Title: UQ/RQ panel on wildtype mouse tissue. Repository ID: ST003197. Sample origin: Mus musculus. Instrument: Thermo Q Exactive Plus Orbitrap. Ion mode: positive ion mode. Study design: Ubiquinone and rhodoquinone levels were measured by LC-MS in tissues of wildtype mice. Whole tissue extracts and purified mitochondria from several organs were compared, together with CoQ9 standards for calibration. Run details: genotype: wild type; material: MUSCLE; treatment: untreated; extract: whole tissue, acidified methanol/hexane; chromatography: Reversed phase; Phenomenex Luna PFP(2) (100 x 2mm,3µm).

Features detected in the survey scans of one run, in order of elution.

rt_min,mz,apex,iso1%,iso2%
6.49,950.819,2.6e4,-,-
6.49,798.673,2.3e4,-,-
6.49,900.678,2.1e4,-,-
6.50,737.539,2.8e4,-,-
6.50,810.545,2.6e4,-,-
6.51,967.691,3.1e4,-,-
6.51,726.462,2.6e4,-,-
6.52,951.666,4.6e4,-,-
6.52,942.728,4.1e4,-,-
6.52,793.571,3.2e4,-,-
6.52,727.463,2.8e4,41,-
6.52,743.569,2.1e4,-,-
6.53,948.718,3.1e4,-,-
6.53,654.602,2.8e4,-,-
6.55,852.740,2.2e4,-,-
6.56,843.720,3.5e4,-,-
6.56,672.530,2.1e4,-,-
6.58,759.579,4.3e4,-,-
6.58,811.576,3.8e4,-,-
6.58,702.412,3.7e4,-,-
6.58,654.608,2.8e4,-,-
6.58,810.561,2.6e4,-,-
6.58,838.605,2.4e4,-,-
6.58,997.769,2.1e4,-,-
6.58,964.734,2.1e4,-,-
6.58,633.440,2.0e4,-,-
6.59,677.475,4.8e4,-,-
6.59,843.700,3.2e4,-,-
6.59,829.620,3.2e4,-,-
6.59,723.506,2.7e4,-,-
6.59,681.496,2.5e4,-,-
6.60,961.718,3.4e4,-,-
6.60,748.537,2.7e4,-,-
6.60,888.767,2.6e4,-,-
6.60,786.580,2.4e4,-,-
6.60,749.524,2.2e4,-,-
6.61,616.591,4.5e4,-,-
6.61,825.570,3.2e4,-,-
6.61,793.557,3.0e4,-,-
6.61,960.706,2.4e4,-,-
6.61,900.686,2.3e4,-,-
6.61,851.567,2.2e4,-,-
6.61,846.624,2.2e4,-,-
6.61,751.502,2.1e4,-,-
6.61,958.720,2.0e4,-,-
6.62,817.609,3.7e4,55,-
6.62,683.448,3.5e4,-,-
6.62,860.764,3.2e4,79,-
6.62,755.572,2.7e4,-,-
6.62,666.465,2.3e4,-,-
6.63,839.686,5.2e4,-,-
6.63,916.692,5.1e4,-,-
6.63,926.707,5.1e4,-,-
6.63,840.703,4.4e4,-,-
6.63,959.718,4.1e4,-,-
6.63,950.664,4.0e4,-,-
6.63,618.622,3.8e4,-,-
6.63,967.680,3.6e4,61,-
6.63,699.396,3.4e4,-,-
6.63,861.635,3.0e4,-,-
6.63,830.638,3.0e4,-,-
6.63,796.643,2.9e4,-,-
6.63,833.589,2.7e4,-,-
6.63,662.444,2.6e4,-,-
6.63,804.603,2.5e4,-,-
6.63,689.487,2.2e4,-,-
6.63,703.521,2.2e4,-,-
6.63,805.579,2.1e4,71,-
6.64,801.617,4.8e4,-,-
6.64,902.686,3.8e4,-,-
6.64,783.620,3.1e4,-,-
6.64,970.721,2.6e4,-,-
6.64,600.473,2.6e4,-,-
6.64,838.623,2.5e4,-,-
6.65,853.592,2.9e4,-,-
6.65,834.764,2.7e4,-,-
6.66,785.575,5.1e4,-,-
6.66,878.750,5.1e4,-,-
6.66,671.470,4.7e4,-,-
6.66,827.602,4.4e4,-,-
6.66,864.627,3.7e4,-,-
6.66,837.585,3.7e4,-,-
6.66,950.656,3.5e4,-,-
6.66,800.578,3.5e4,-,-
6.66,788.593,3.4e4,-,-
6.66,829.642,3.4e4,-,-
6.66,847.627,3.3e4,-,-
6.66,793.566,3.3e4,-,-
6.66,748.537,3.2e4,-,-
6.66,769.604,2.9e4,-,-
6.66,795.542,2.8e4,-,-
6.66,635.437,2.8e4,-,-
6.66,789.608,2.7e4,-,-
6.66,602.601,2.5e4,-,-
6.66,862.617,2.4e4,-,-
6.66,962.729,2.4e4,-,-
6.66,735.524,2.3e4,-,-
6.66,723.493,2.3e4,-,-
6.66,630.773,2.2e4,-,-
6.66,637.402,2.2e4,-,-
6.66,775.448,2.2e4,-,-
6.66,600.466,2.1e4,-,-
6.67,929.746,4.9e4,-,-
6.67,955.760,4.6e4,-,-
6.67,682.644,3.7e4,-,-
6.67,814.649,3.5e4,-,-
6.67,973.756,3.5e4,-,-
6.67,757.600,3.5e4,-,-
6.67,845.626,3.3e4,-,-
6.67,786.595,3.2e4,-,-
6.67,964.718,2.4e4,-,-
6.67,705.515,2.2e4,-,-
6.67,798.673,2.2e4,-,-
6.67,603.444,2.1e4,-,-
6.68,835.583,5.1e4,-,-
6.68,664.626,4.2e4,44,-
6.68,956.776,2.7e4,-,-
6.68,957.725,2.5e4,-,-
6.68,796.669,2.1e4,-,-
6.69,737.536,2.2e4,-,-
6.71,956.761,3.0e4,-,-
6.71,849.587,2.5e4,-,-
6.71,833.422,2.4e4,-,-
6.75,675.497,4.1e4,-,-
6.75,969.718,3.1e4,-,-
6.75,661.444,2.8e4,-,-
6.75,970.736,2.2e4,-,-
6.76,731.410,3.2e4,-,-
6.76,629.618,3.0e4,-,-
6.76,774.562,2.8e4,-,-
6.76,830.631,2.3e4,-,-
6.77,648.475,3.2e4,-,-
6.77,769.600,3.0e4,-,-
6.77,646.459,2.2e4,-,-
6.78,677.471,5.6e4,-,-
6.78,973.749,5.0e4,60,50
6.78,679.469,4.9e4,-,-
6.78,932.698,4.3e4,-,-
6.78,965.719,4.2e4,45,-
6.78,964.721,4.0e4,-,-
6.78,843.697,3.6e4,-,-
6.78,797.546,3.6e4,-,-
6.78,825.594,3.2e4,-,-
6.78,755.562,3.0e4,-,-
6.78,635.419,2.9e4,37,-
6.78,609.356,2.7e4,-,-
6.78,990.731,2.6e4,72,-
6.78,989.714,2.6e4,-,-
6.78,705.505,2.5e4,-,-
6.78,961.727,2.5e4,-,-
6.78,667.396,2.5e4,-,-
6.78,603.445,2.4e4,-,-
6.78,979.695,2.4e4,-,-
6.78,624.582,2.3e4,-,-
6.78,627.593,2.3e4,-,-
6.78,605.525,2.2e4,-,-
6.78,630.486,2.2e4,-,-
6.78,704.506,2.1e4,-,-
6.79,675.489,3.1e4,-,-
6.79,731.425,2.5e4,-,-
6.81,679.467,4.7e4,-,-
6.81,846.628,2.9e4,-,-
6.81,659.514,2.8e4,-,-
6.81,801.481,2.7e4,-,-
6.81,940.255,2.4e4,62,-
6.82,770.624,3.9e4,-,-
6.82,758.582,2.7e4,-,-
6.82,903.814,2.3e4,-,-
6.83,953.722,5.4e4,-,-
6.83,645.454,5.2e4,-,-
6.83,671.468,4.2e4,-,-
6.83,631.474,3.7e4,-,-
6.83,967.701,3.6e4,-,-
6.83,766.521,3.3e4,-,-
6.83,821.608,3.1e4,-,-
6.83,676.446,2.8e4,-,-
6.83,809.554,2.7e4,-,-
6.83,733.550,2.6e4,-,-
6.83,796.643,2.6e4,-,-
6.85,813.618,4.4e4,-,-
6.85,757.575,3.9e4,-,-
6.85,855.622,3.5e4,-,-
6.85,792.547,3.1e4,-,-
6.85,838.620,2.7e4,-,-
6.85,927.246,2.5e4,86,-
6.85,877.619,2.4e4,-,-
6.85,653.477,2.3e4,-,-
6.85,723.491,2.2e4,-,-
6.86,651.442,3.3e4,-,-
6.86,930.684,3.0e4,-,-
6.86,655.479,2.9e4,-,-
6.86,652.448,2.8e4,-,-
6.88,853.173,3.9e4,75,-
6.88,702.531,2.2e4,-,-
6.89,872.721,5.6e4,-,-
6.89,666.467,2.3e4,-,-
6.90,873.740,2.8e4,-,-
6.90,757.597,2.5e4,-,-
6.91,855.173,2.8e4,61,34
6.92,822.753,3.2e4,-,-
